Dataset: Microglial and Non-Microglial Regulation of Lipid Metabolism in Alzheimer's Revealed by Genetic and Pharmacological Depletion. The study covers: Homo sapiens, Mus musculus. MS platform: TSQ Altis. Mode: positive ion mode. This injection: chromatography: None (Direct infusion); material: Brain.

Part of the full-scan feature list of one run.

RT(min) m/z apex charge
0.07 966.7 2.9e5 -
0.08 968.5 2.9e5 -
0.08 906.0 2.8e5 -
0.09 952.8 2.4e5 -
0.10 856.3 3.0e5 -
0.10 603.9 2.9e5 -
0.10 851.8 2.9e5 -
0.12 994.1 2.4e5 -
0.13 611.9 3.2e5 -
0.13 622.7 3.0e5 -
0.13 873.1 3.2e5 -
0.13 977.2 3.1e5 -
0.13 938.7 3.0e5 -
0.15 989.1 3.1e5 -
0.15 864.1 3.0e5 -
0.16 884.7 2.6e5 -
0.18 599.9 3.3e5 -
0.18 925.2 1.8e5 -
0.18 993.5 3.2e5 -
0.19 623.7 3.3e5 -
0.20 885.1 2.9e5 -
0.20 992.8 2.7e5 -
0.20 941.9 2.6e5 -
0.21 877.1 3.0e5 -
0.21 950.2 2.7e5 -
0.22 878.1 3.3e5 -
0.22 958.1 2.8e5 -
0.23 943.1 3.2e5 -
0.23 906.2 2.8e5 -
0.23 716.0 3.2e5 -
0.23 886.1 3.2e5 -
0.23 690.7 3.1e5 -
0.25 604.7 3.2e5 -
0.25 991.4 3.2e5 -
0.25 975.2 3.1e5 -
0.25 851.8 2.6e5 -
0.25 936.8 2.4e5 -
0.27 906.9 3.2e5 -
0.27 533.9 3.2e5 -
0.28 676.7 2.7e5 -
0.28 858.0 2.4e5 -
0.28 990.7 3.3e5 -
0.28 853.8 3.1e5 -
0.28 850.2 2.9e5 -
0.29 913.1 2.7e5 -
0.29 981.0 2.5e5 -
0.30 871.1 3.2e5 -
0.31 965.2 3.2e5 -
0.31 888.3 3.1e5 -
0.32 690.2 3.0e5 -
0.33 972.0 3.0e5 -
0.33 552.4 3.2e5 -
0.33 891.0 2.3e5 -
0.34 903.2 3.1e5 -
0.34 955.4 3.1e5 -
0.34 919.1 3.0e5 -
0.34 963.5 2.7e5 -
0.35 968.6 3.0e5 -
0.35 640.1 2.9e5 -
0.35 719.1 2.4e5 -
0.36 552.7 3.0e5 -
0.37 972.8 2.7e5 -
0.38 918.2 3.1e5 -
0.38 948.3 2.9e5 -
0.38 977.5 3.3e5 -
0.38 922.7 3.2e5 -
0.38 959.7 2.9e5 -
0.38 643.0 2.6e5 -
0.39 650.7 3.0e5 -
0.39 889.1 3.0e5 -
0.39 991.0 2.6e5 -
0.39 933.2 2.5e5 -
0.39 959.3 2.1e5 -
0.40 995.5 3.2e5 -
0.40 983.7 3.0e5 -
0.40 975.6 2.9e5 -
0.40 623.6 2.8e5 -
0.40 968.2 2.7e5 -
0.41 905.1 2.2e5 -
0.42 831.0 3.0e5 -
0.42 863.4 2.9e5 -
0.43 956.4 2.8e5 -
0.43 923.3 2.8e5 -
0.44 953.5 2.9e5 -
0.44 862.9 2.6e5 -
0.44 699.9 2.5e5 -
0.45 611.6 2.9e5 -
0.45 664.2 2.7e5 -
0.46 969.5 3.2e5 -
0.46 676.7 3.1e5 -
0.46 884.3 3.0e5 -
0.46 941.8 3.0e5 -
0.48 994.4 3.2e5 -
0.48 883.8 2.9e5 -
0.48 966.1 2.9e5 -
0.48 984.3 2.8e5 -
0.49 998.5 3.2e5 -
0.49 912.8 3.0e5 -
0.49 591.9 3.2e5 -
0.49 910.9 2.2e5 -
0.50 917.3 2.9e5 -
0.50 717.9 2.8e5 -
0.50 828.0 2.7e5 -
0.51 718.4 3.3e5 -
0.51 943.1 2.9e5 -
0.51 971.2 2.7e5 -
0.51 856.0 2.2e5 -
0.52 992.0 3.2e5 -
0.52 659.0 2.9e5 -
0.52 968.9 2.7e5 -
0.53 628.8 3.2e5 -
0.53 961.9 2.9e5 -
0.54 958.1 3.2e5 -
0.54 534.1 3.0e5 -
0.54 995.7 3.0e5 -
0.54 991.4 2.9e5 -
0.54 978.8 3.2e5 -
0.54 975.6 3.1e5 -
0.54 886.3 2.5e5 -
0.56 963.7 3.1e5 -
0.57 971.5 3.3e5 -
0.59 871.3 3.3e5 -
0.59 610.0 3.3e5 -
0.59 923.3 3.2e5 -
0.59 611.5 3.1e5 -
0.61 665.1 3.2e5 -
0.62 975.3 3.0e5 -
0.62 805.9 2.5e5 -
0.63 871.8 3.0e5 -
0.63 976.3 2.9e5 -
0.63 667.8 2.1e5 -
0.64 933.6 3.3e5 -
0.64 535.6 3.2e5 -
0.64 949.7 3.1e5 -
0.64 970.4 2.6e5 -
0.64 957.0 2.9e5 -
0.64 935.3 2.8e5 -
0.64 703.1 2.6e5 -
0.64 622.7 2.3e5 -
0.65 527.9 3.2e5 -
0.65 602.8 3.1e5 -
0.65 719.1 3.1e5 -
0.65 954.4 3.0e5 -
0.65 963.7 2.8e5 -
0.65 983.6 2.7e5 -
0.65 644.0 2.7e5 -
0.65 981.7 2.7e5 -
0.65 868.1 2.7e5 -
0.66 666.0 3.2e5 -
0.66 869.0 3.1e5 -
0.66 540.6 3.1e5 -
0.66 623.6 3.0e5 -
0.66 904.1 2.9e5 -
0.66 924.2 2.7e5 -
0.67 914.9 3.3e5 -
0.67 619.7 3.2e5 -
0.67 620.9 3.1e5 -
0.67 900.3 3.1e5 -
0.67 933.7 2.9e5 -
0.67 974.8 2.7e5 -
0.68 719.5 2.7e5 -
0.68 992.9 2.4e5 -
0.69 888.0 3.0e5 -
0.69 671.0 2.6e5 -
0.69 609.9 2.5e5 -
0.69 953.4 3.2e5 -
0.69 879.0 2.6e5 -
0.69 826.0 2.6e5 -
0.69 939.2 2.5e5 -
0.70 984.9 2.4e5 -
0.71 910.7 3.0e5 -
0.71 757.8 3.0e5 -
0.71 965.1 2.3e5 -
0.72 998.6 3.0e5 -
0.72 873.2 2.5e5 -
0.73 874.0 2.8e5 -
0.73 624.0 2.8e5 -
0.73 891.9 2.8e5 -
0.73 649.7 2.7e5 -
0.73 980.2 2.5e5 -
0.74 720.4 3.2e5 -
0.74 964.2 3.0e5 -
0.74 586.6 2.7e5 -
0.74 875.0 2.9e5 -
0.74 984.5 2.9e5 -
0.74 713.8 2.3e5 -
0.75 643.5 3.1e5 -
0.75 954.1 3.0e5 -
0.75 521.9 2.1e5 -
0.76 975.1 2.8e5 -
0.76 998.9 2.7e5 -
0.77 664.9 2.7e5 -
0.77 543.8 2.7e5 -
0.78 969.8 2.6e5 -
0.78 968.9 2.1e5 -
0.79 865.9 2.7e5 -
0.79 920.0 2.7e5 -
0.79 912.7 2.4e5 -
0.79 993.9 2.0e5 -
0.79 643.1 3.2e5 -
0.79 976.4 3.2e5 -
0.79 957.2 3.1e5 -
0.79 676.1 3.1e5 -
0.79 727.9 2.7e5 -
0.80 936.9 2.2e5 -
0.81 869.2 2.9e5 -
0.83 998.0 3.2e5 -
0.83 856.0 2.7e5 -
0.84 705.9 3.2e5 -
0.84 950.8 3.1e5 1
0.84 969.3 3.1e5 -
0.84 582.1 3.0e5 -
0.84 955.4 3.2e5 -
0.85 588.7 3.0e5 -
0.85 544.6 2.3e5 -
0.85 597.8 2.3e5 -
0.86 949.7 3.0e5 -
0.87 558.0 3.3e5 -
0.87 919.6 3.2e5 -
0.87 520.9 2.8e5 -
0.87 924.7 2.7e5 -
0.88 641.9 3.3e5 -
0.88 970.3 2.5e5 -
0.89 979.0 2.6e5 -
0.90 966.7 3.0e5 -
0.90 953.7 2.9e5 -
0.90 868.1 2.9e5 -
0.90 964.0 2.7e5 -
0.90 964.7 2.6e5 -
0.90 653.8 2.4e5 -
0.91 972.5 3.3e5 -
0.91 620.6 3.0e5 -
0.91 912.0 2.8e5 -
0.91 993.3 2.8e5 -
0.92 890.7 3.3e5 -
0.92 958.1 3.1e5 -
0.92 965.3 2.8e5 -
0.92 611.9 2.4e5 -
0.93 982.5 3.3e5 -
0.93 617.8 3.2e5 -
0.94 970.7 3.2e5 -
0.95 967.6 3.3e5 -
0.95 664.4 3.3e5 -
0.95 621.8 3.3e5 -
0.95 728.3 3.3e5 -
0.95 527.0 3.2e5 -
0.95 863.2 3.2e5 -
0.95 521.9 3.1e5 -
0.95 729.3 3.0e5 -
0.95 927.8 2.9e5 -
0.95 975.3 3.2e5 -
0.95 997.8 3.0e5 -
0.95 965.7 2.7e5 -
0.96 994.9 3.2e5 -
0.96 977.3 3.1e5 -
0.96 872.6 3.0e5 -
0.96 603.9 2.8e5 -
0.96 992.9 2.7e5 -
0.96 667.6 2.6e5 -
0.96 940.0 2.4e5 -
0.97 676.5 3.2e5 -
0.97 719.5 3.2e5 -
0.97 533.6 3.2e5 -
0.97 892.1 3.2e5 -
0.97 963.1 2.6e5 -
0.98 640.0 3.1e5 -
0.98 953.5 3.0e5 -
0.98 647.7 2.9e5 -
0.98 644.1 2.8e5 -
0.99 628.7 3.3e5 -
0.99 957.6 2.7e5 -
0.99 983.0 2.2e5 -
0.99 587.5 2.2e5 -
1.00 924.1 3.0e5 -
1.00 971.9 2.6e5 -
1.00 987.7 2.4e5 -
1.00 879.7 3.2e5 -
1.00 948.9 3.1e5 -
1.00 889.3 3.1e5 -
1.00 937.1 3.1e5 -
1.00 979.9 2.6e5 -
1.00 978.9 2.5e5 -
1.00 984.9 2.0e5 -
5.03 649.9 2.5e5 -
5.04 913.8 3.1e5 -
5.07 988.2 3.2e5 -
5.07 954.2 2.6e5 -
5.07 893.7 2.4e5 -
5.07 642.9 2.4e5 -
5.07 632.8 2.2e5 -
5.08 610.7 3.2e5 -
5.08 656.3 2.9e5 -
5.08 673.8 2.5e5 -
5.10 602.7 3.0e5 -
5.10 969.8 2.3e5 -
5.11 643.3 3.2e5 -
5.11 898.2 3.0e5 -
5.11 646.9 2.5e5 -
5.11 938.2 2.1e5 -
5.12 926.5 3.0e5 -
5.12 986.2 2.6e5 -
5.12 622.9 2.5e5 -
5.12 861.8 2.3e5 -
5.12 856.9 2.0e5 -
5.14 976.7 2.3e5 -
5.14 971.2 1.4e5 -
5.15 974.5 3.1e5 -
5.15 996.2 3.1e5 -
5.15 624.3 3.0e5 -
5.15 867.8 2.9e5 -
5.15 981.2 2.9e5 -
5.15 989.3 2.7e5 -
5.15 940.1 2.6e5 -
5.15 671.8 2.1e5 -
5.16 919.4 3.1e5 -
5.16 668.6 3.0e5 -
5.16 662.1 2.9e5 -
5.16 633.6 2.7e5 -
5.16 612.8 2.6e5 -
5.18 881.9 3.0e5 -
5.18 778.8 3.0e5 -
5.18 718.1 2.5e5 -
5.18 978.9 2.1e5 -
5.19 902.0 3.2e5 -
5.19 971.5 2.7e5 1
5.19 984.9 2.1e5 -
5.20 870.3 3.2e5 -
5.20 641.9 2.8e5 -
5.20 874.2 2.7e5 -
5.20 956.2 2.7e5 -
5.20 667.0 2.7e5 -
5.20 920.1 2.3e5 -
5.20 984.0 2.0e5 -
5.20 992.1 1.7e5 -
5.22 644.5 2.6e5 -
5.22 626.7 2.6e5 -
5.22 667.9 2.6e5 -
5.22 656.7 2.4e5 -
5.23 995.5 2.8e5 -
5.23 939.1 2.7e5 -
5.23 900.9 2.6e5 -
5.23 650.6 2.1e5 -
5.23 900.0 1.7e5 -
5.24 879.2 2.8e5 -
5.24 703.4 2.8e5 -
5.24 659.9 2.7e5 -
5.24 872.7 2.5e5 -
5.24 970.2 2.0e5 -
5.26 709.8 3.2e5 -
5.26 627.6 3.1e5 -
5.26 610.5 2.7e5 -
5.26 993.9 2.3e5 -
5.26 714.9 2.3e5 -
5.26 933.0 1.7e5 -
5.27 884.7 3.3e5 -
5.27 666.4 3.2e5 -
5.27 643.7 3.2e5 -
5.27 731.0 3.0e5 -
5.27 988.1 2.5e5 1
5.27 612.1 1.8e5 -
5.28 826.7 3.2e5 -
5.28 618.1 3.1e5 -
5.28 685.9 3.1e5 -
5.28 657.0 3.0e5 -
5.28 892.8 2.9e5 -
5.28 957.9 2.8e5 -
5.28 627.0 2.8e5 -
5.30 660.3 2.8e5 -
5.30 998.8 2.7e5 -
5.30 677.8 2.5e5 -
5.30 672.8 2.3e5 -
5.30 975.9 2.2e5 -
5.30 987.2 2.2e5 -
5.30 991.9 2.1e5 -
5.30 896.9 1.8e5 -
5.31 621.7 3.1e5 -
5.31 904.4 3.1e5 -
5.31 919.6 3.0e5 -
5.31 928.0 3.0e5 -
5.31 979.6 2.7e5 -
5.31 981.7 2.5e5 -
5.31 912.0 2.2e5 -
5.32 644.9 3.1e5 -
5.32 921.7 2.9e5 -
5.32 996.1 2.7e5 -
5.32 915.0 2.7e5 -
5.32 973.9 2.6e5 -
5.32 918.2 2.5e5 -
5.32 675.6 2.4e5 -
5.34 645.8 2.8e5 -
5.34 941.8 2.7e5 -
5.35 688.9 3.2e5 -
5.35 704.2 3.0e5 -
5.35 719.6 2.8e5 -
5.35 949.5 2.6e5 -
5.35 969.8 2.2e5 1
5.36 665.5 2.8e5 -
5.36 875.8 2.3e5 -
5.36 610.6 1.4e5 -
5.38 978.2 3.0e5 -
